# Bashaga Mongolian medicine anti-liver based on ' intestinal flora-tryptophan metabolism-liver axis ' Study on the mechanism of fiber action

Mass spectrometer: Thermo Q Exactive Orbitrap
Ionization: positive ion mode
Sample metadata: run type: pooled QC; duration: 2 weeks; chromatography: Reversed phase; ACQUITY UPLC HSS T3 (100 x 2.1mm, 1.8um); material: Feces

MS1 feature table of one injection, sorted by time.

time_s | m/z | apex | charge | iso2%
675 | 555.399 | 1.2e6 | 2 | -
675 | 395.221 | 8.6e5 | - | -
675 | 629.476 | 7.9e5 | - | -
675 | 612.468 | 6.6e5 | - | -
675 | 604.528 | 5.3e5 | - | -
675 | 573.451 | 5.2e5 | - | -
675 | 557.876 | 5.0e5 | 2 | -
675 | 568.566 | 4.5e5 | - | -
675 | 475.340 | 3.5e5 | - | -
675 | 659.449 | 3.0e5 | - | -
675 | 571.472 | 2.8e5 | - | -
675 | 604.500 | 2.6e5 | - | -
677 | 533.385 | 1.8e6 | 2 | -
677 | 354.337 | 8.9e5 | - | -
677 | 677.498 | 8.3e5 | - | -
677 | 200.225 | 7.7e5 | - | -
677 | 512.378 | 6.0e5 | - | -
677 | 514.484 | 5.7e5 | - | -
677 | 589.446 | 4.1e5 | - | -
677 | 309.279 | 3.9e5 | - | -
677 | 639.539 | 2.5e5 | - | -
679 | 736.520 | 1.8e6 | - | -
679 | 960.683 | 1.8e6 | - | -
679 | 647.486 | 1.6e6 | 1 | -
679 | 489.357 | 3.4e5 | - | -
681 | 421.368 | 1.9e6 | - | -
681 | 921.612 | 1.6e6 | 1 | -
681 | 313.253 | 1.5e6 | - | -
681 | 219.174 | 1.3e6 | - | -
681 | 697.449 | 1.3e6 | 1 | -
681 | 259.206 | 1.1e6 | - | -
681 | 177.164 | 1.1e6 | - | -
681 | 692.494 | 8.5e5 | - | -
681 | 175.148 | 8.0e5 | - | -
681 | 468.386 | 6.9e5 | 1 | -
681 | 215.180 | 4.5e5 | - | -
681 | 663.481 | 1.7e5 | - | -
683 | 877.586 | 2.0e6 | 1 | -
683 | 378.337 | 1.6e6 | - | -
683 | 413.341 | 1.6e6 | 1 | -
